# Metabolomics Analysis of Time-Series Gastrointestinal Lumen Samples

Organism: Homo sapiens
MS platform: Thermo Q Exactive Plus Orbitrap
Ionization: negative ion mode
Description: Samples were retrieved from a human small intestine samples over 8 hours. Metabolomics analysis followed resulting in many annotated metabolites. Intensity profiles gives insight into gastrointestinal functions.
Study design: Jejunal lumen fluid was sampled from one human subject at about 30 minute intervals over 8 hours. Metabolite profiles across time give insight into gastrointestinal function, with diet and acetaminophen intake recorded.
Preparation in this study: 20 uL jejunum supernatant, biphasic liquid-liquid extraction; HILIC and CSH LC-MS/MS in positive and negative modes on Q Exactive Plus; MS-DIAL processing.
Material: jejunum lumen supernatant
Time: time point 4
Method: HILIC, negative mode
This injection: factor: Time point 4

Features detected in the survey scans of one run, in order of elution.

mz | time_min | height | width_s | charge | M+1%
85.028 | 7.48 | 1.3e5 | 18 | - | -
100.932 | 7.49 | 4.7e5 | 9 | - | -
119.033 | 7.49 | 4.2e5 | 4 | - | -
132.866 | 7.49 | 3.2e5 | 11 | - | -
129.018 | 7.49 | 2.7e5 | 12 | - | -
161.044 | 7.49 | 6.5e5 | 3 | - | -
273.037 | 7.49 | 2.8e5 | 3 | 1 | 10
215.139 | 7.49 | 2.3e5 | 3 | 1 | 12
395.202 | 7.49 | 1.3e5 | 3 | 1 | 24
82.953 | 7.49 | 1.3e5 | 2 | - | -
123.900 | 7.49 | 8.6e4 | 20 | - | -
143.033 | 7.50 | 4.4e5 | 3 | - | -
237.060 | 7.51 | 2.8e5 | 5 | 1 | 9
116.927 | 7.52 | 2.2e5 | 1 | - | -
100.932 | 7.53 | 4.6e5 | 2 | - | -
131.033 | 7.53 | 5.1e5 | 2 | - | -
85.028 | 7.53 | 3.1e5 | 3 | - | -
61.987 | 7.53 | 3.0e5 | 19 | - | -
75.007 | 7.53 | 2.4e5 | 2 | - | -
155.008 | 7.53 | 1.8e5 | 2 | - | -
242.051 | 7.53 | 1.5e5 | 19 | - | -
82.953 | 7.53 | 1.3e5 | 7 | - | -
84.007 | 7.53 | 1.1e5 | 20 | - | -
111.018 | 7.53 | 1.1e5 | 3 | - | -
328.106 | 7.54 | 5.4e5 | 3 | 1 | 10
116.927 | 7.54 | 2.2e5 | 12 | - | -
264.072 | 7.54 | 1.8e5 | 18 | 1 | 12
148.042 | 7.54 | 1.6e5 | 3 | - | -
87.007 | 7.55 | 5.5e5 | 3 | - | -
336.156 | 7.55 | 5.0e5 | 3 | 1 | 11
160.060 | 7.56 | 2.1e5 | 2 | 1 | 5
201.039 | 7.56 | 1.8e5 | 3 | 1 | 5
156.092 | 7.56 | 1.4e5 | 3 | - | -
100.932 | 7.56 | 5.0e5 | 2 | - | -
265.118 | 7.57 | 2.7e5 | 2 | 1 | 15
217.035 | 7.57 | 1.5e5 | 19 | - | -
445.181 | 7.57 | 1.3e5 | 3 | 1 | 24
444.245 | 7.58 | 1.9e5 | 2 | 1 | 19
85.028 | 7.59 | 4.6e5 | 3 | - | -
149.044 | 7.60 | 5.5e5 | 5 | - | -
100.932 | 7.60 | 5.7e5 | 3 | - | -
116.024 | 7.60 | 1.2e5 | 12 | - | -
215.041 | 7.60 | 9.2e4 | 11 | - | -
95.012 | 7.61 | 2.8e5 | 5 | - | -
387.224 | 7.61 | 2.7e5 | 2 | 1 | 17
125.023 | 7.61 | 2.1e5 | 6 | - | -
293.087 | 7.61 | 1.5e5 | 2 | - | -
75.007 | 7.61 | 2.5e5 | 4 | - | -
179.012 | 7.61 | 1.2e5 | 2 | - | -
179.010 | 7.64 | 1.9e5 | 4 | - | -
179.063 | 7.64 | 1.7e5 | 9 | - | -
231.097 | 7.64 | 1.1e5 | 2 | - | -
316.187 | 7.64 | 1.1e5 | 2 | - | -
304.129 | 7.64 | 1.1e5 | 2 | - | -
179.098 | 7.65 | 2.1e5 | 3 | - | -
179.045 | 7.65 | 1.5e5 | 5 | - | -
401.155 | 7.67 | 3.0e5 | 2 | 1 | 18
75.007 | 7.67 | 2.9e5 | 2 | - | -
221.092 | 7.67 | 2.6e5 | 2 | - | -
132.037 | 7.67 | 1.2e5 | 10 | - | -
138.021 | 7.68 | 1.4e5 | 2 | - | -
366.108 | 7.69 | 1.9e5 | 12 | - | -
383.064 | 7.69 | 1.7e5 | 9 | 1 | 22
417.234 | 7.69 | 1.6e5 | 2 | 1 | 31
413.129 | 7.69 | 1.6e5 | 15 | - | -
357.213 | 7.69 | 1.6e5 | 3 | 1 | 10
401.074 | 7.69 | 1.5e5 | 9 | 1 | 24
368.107 | 7.69 | 1.1e5 | 12 | - | -
95.012 | 7.69 | 4.8e5 | 9 | - | -
125.023 | 7.69 | 4.3e5 | 8 | - | -
265.118 | 7.69 | 3.6e5 | 2 | 1 | 13
269.087 | 7.69 | 2.7e5 | 17 | - | -
73.028 | 7.69 | 2.2e5 | 11 | - | -
83.012 | 7.69 | 2.0e5 | 12 | - | -
144.922 | 7.69 | 1.8e5 | 38 | - | -
115.038 | 7.69 | 1.5e5 | 12 | - | -
97.028 | 7.69 | 1.4e5 | 11 | - | -
163.023 | 7.69 | 1.4e5 | 9 | - | -
445.181 | 7.69 | 1.3e5 | 2 | - | -
107.033 | 7.69 | 1.0e5 | 10 | - | -
99.007 | 7.69 | 9.8e4 | 24 | - | -
133.049 | 7.69 | 9.2e4 | 17 | - | -
99.044 | 7.69 | 8.4e4 | 10 | - | -
222.097 | 7.71 | 9.8e4 | 3 | - | -
221.092 | 7.72 | 1.8e5 | 3 | - | -
272.161 | 7.72 | 1.7e5 | 3 | 1 | 14
401.155 | 7.73 | 1.5e5 | 3 | 1 | 22
89.007 | 7.73 | 1.4e5 | 6 | - | -
452.223 | 7.73 | 1.3e5 | 3 | 1 | 25
100.932 | 7.74 | 6.2e5 | 4 | - | -
336.155 | 7.75 | 1.3e5 | 3 | 1 | 24
175.023 | 7.75 | 1.0e5 | 6 | - | -
89.026 | 7.75 | 8.7e4 | 3 | - | -
381.187 | 7.76 | 5.6e5 | 2 | 1 | 17
201.123 | 7.76 | 5.2e5 | 2 | 1 | 11
75.007 | 7.76 | 4.4e5 | 7 | - | -
231.134 | 7.76 | 4.3e5 | 2 | - | -
255.071 | 7.76 | 3.6e5 | 3 | 1 | 12
114.026 | 7.76 | 3.0e5 | 2 | - | -
411.197 | 7.76 | 2.8e5 | 2 | - | -
179.047 | 7.76 | 1.6e5 | 4 | - | -
156.051 | 7.76 | 1.1e5 | 9 | - | -
116.024 | 7.76 | 1.1e5 | 6 | - | -
116.927 | 7.76 | 1.1e5 | 3 | - | -
82.953 | 7.76 | 1.0e5 | 8 | - | -
360.129 | 7.77 | 4.4e5 | 2 | - | -
131.033 | 7.79 | 6.3e5 | 2 | - | -
217.047 | 7.79 | 1.3e5 | 3 | - | -
181.027 | 7.80 | 2.6e5 | 2 | - | -
112.979 | 7.80 | 1.0e5 | 2 | - | -
75.007 | 7.84 | 2.8e5 | 9 | - | -
520.908 | 7.85 | 5.9e5 | 12 | - | -
101.023 | 7.85 | 5.6e5 | 5 | - | -
119.033 | 7.85 | 4.7e5 | 2 | - | -
588.896 | 7.85 | 4.0e5 | 11 | - | -
724.871 | 7.85 | 1.9e5 | 11 | - | -
792.858 | 7.85 | 1.4e5 | 11 | - | -
255.096 | 7.85 | 9.4e4 | 5 | - | -
133.065 | 7.85 | 8.9e4 | 10 | - | -
187.107 | 7.86 | 3.8e5 | 9 | - | -
116.024 | 7.86 | 1.2e5 | 11 | - | -
84.989 | 7.86 | 1.2e5 | 5 | - | -
102.955 | 7.86 | 9.7e4 | 4 | - | -
244.129 | 7.86 | 2.3e5 | 5 | 1 | 11
181.027 | 7.87 | 4.7e5 | 3 | - | -
248.053 | 7.88 | 1.4e5 | 8 | - | -
656.884 | 7.90 | 2.4e5 | 12 | - | -
217.118 | 7.91 | 3.8e5 | 4 | 1 | 7
163.060 | 7.91 | 3.6e5 | 7 | - | -
124.120 | 7.91 | 2.7e5 | 6 | - | -
116.070 | 7.91 | 2.1e5 | 8 | - | -
298.150 | 7.91 | 9.7e4 | 5 | - | -
128.034 | 7.91 | 3.0e5 | 10 | - | -
87.007 | 7.91 | 2.6e5 | 8 | - | -
73.028 | 7.91 | 9.7e4 | 4 | - | -
173.044 | 7.92 | 9.6e4 | 6 | - | -
180.065 | 7.93 | 1.3e5 | 5 | 3 | 43
306.200 | 7.93 | 1.3e5 | 5 | - | -
181.087 | 7.94 | 1.1e5 | 5 | - | -
119.033 | 7.95 | 4.7e5 | 3 | - | -
124.120 | 7.95 | 2.6e5 | 3 | - | -
192.108 | 7.95 | 8.7e4 | 6 | - | -
71.012 | 7.96 | 3.9e5 | 1 | 1 | 7
257.077 | 7.96 | 1.9e5 | 4 | 1 | 13
345.177 | 7.96 | 1.3e5 | 3 | 1 | 20
116.024 | 7.96 | 9.9e4 | 34 | - | -
259.129 | 7.98 | 6.1e5 | 2 | 1 | 13
260.023 | 7.98 | 1.1e5 | 3 | - | -
423.235 | 7.98 | 1.5e5 | 5 | 1 | 25
116.070 | 7.98 | 1.2e5 | 6 | - | -
332.182 | 7.99 | 3.2e5 | 2 | 1 | 22
455.139 | 7.99 | 1.0e5 | 3 | - | -
321.129 | 7.99 | 9.9e4 | 2 | - | -
207.037 | 7.99 | 8.3e4 | 2 | - | -
295.066 | 8.00 | 6.8e5 | 3 | 1 | 11
100.932 | 8.00 | 4.7e5 | 14 | - | -
87.007 | 8.00 | 2.7e5 | 2 | - | -
293.113 | 8.00 | 2.2e5 | 3 | 1 | 16
239.076 | 8.00 | 2.1e5 | 3 | 1 | 9
251.103 | 8.00 | 2.1e5 | 3 | 1 | 13
139.050 | 8.00 | 1.6e5 | 2 | - | -
131.033 | 8.00 | 1.3e5 | 2 | - | -
144.922 | 8.00 | 1.2e5 | 34 | - | -
439.108 | 8.00 | 1.1e5 | 3 | 1 | 24
75.007 | 8.01 | 2.1e5 | 20 | - | -
202.034 | 8.01 | 1.4e5 | 3 | - | -
350.653 | 8.01 | 1.0e5 | 2 | 2 | 34
102.955 | 8.01 | 9.0e4 | 12 | - | -
337.077 | 8.01 | 3.5e5 | 2 | 1 | 17
129.018 | 8.01 | 2.9e5 | 2 | - | -
85.028 | 8.01 | 2.7e5 | 3 | - | -
397.181 | 8.01 | 8.6e4 | 3 | - | -
285.106 | 8.02 | 1.9e5 | 2 | 1 | 9
245.042 | 8.02 | 1.4e5 | 3 | 1 | 8
399.197 | 8.02 | 1.1e5 | 3 | 1 | 20
233.077 | 8.03 | 1.7e5 | 3 | 1 | 12
300.155 | 8.03 | 1.0e5 | 5 | 1 | 16
187.107 | 8.03 | 9.0e4 | 3 | - | -
318.166 | 8.03 | 3.4e5 | 2 | 1 | 15
173.044 | 8.03 | 2.7e5 | 2 | 1 | 8
245.113 | 8.04 | 5.4e5 | 2 | 1 | 9
147.028 | 8.04 | 3.9e5 | 6 | - | -
205.064 | 8.04 | 3.2e5 | 2 | 1 | 12
288.156 | 8.04 | 3.1e5 | 2 | 1 | 11
85.028 | 8.04 | 2.6e5 | 3 | - | -
302.171 | 8.04 | 1.0e5 | 2 | - | -
550.250 | 8.04 | 1.0e5 | 2 | 1 | 24
442.229 | 8.04 | 8.5e4 | 3 | 1 | 22
185.092 | 8.05 | 5.3e5 | 2 | 1 | 8
116.927 | 8.05 | 3.4e5 | 5 | - | -
316.150 | 8.05 | 1.4e5 | 2 | 1 | 15
292.129 | 8.06 | 1.7e5 | 2 | 1 | 12
355.171 | 8.06 | 1.4e5 | 4 | 1 | 15
353.155 | 8.06 | 1.0e5 | 4 | - | -
132.866 | 8.06 | 2.1e5 | 6 | - | -
301.151 | 8.06 | 1.3e5 | 2 | 1 | 12
115.919 | 8.07 | 1.7e5 | 5 | - | -
65.013 | 8.07 | 1.0e5 | 21 | - | -
347.135 | 8.08 | 1.1e5 | 3 | 1 | 19
129.018 | 8.08 | 3.5e5 | 8 | - | -
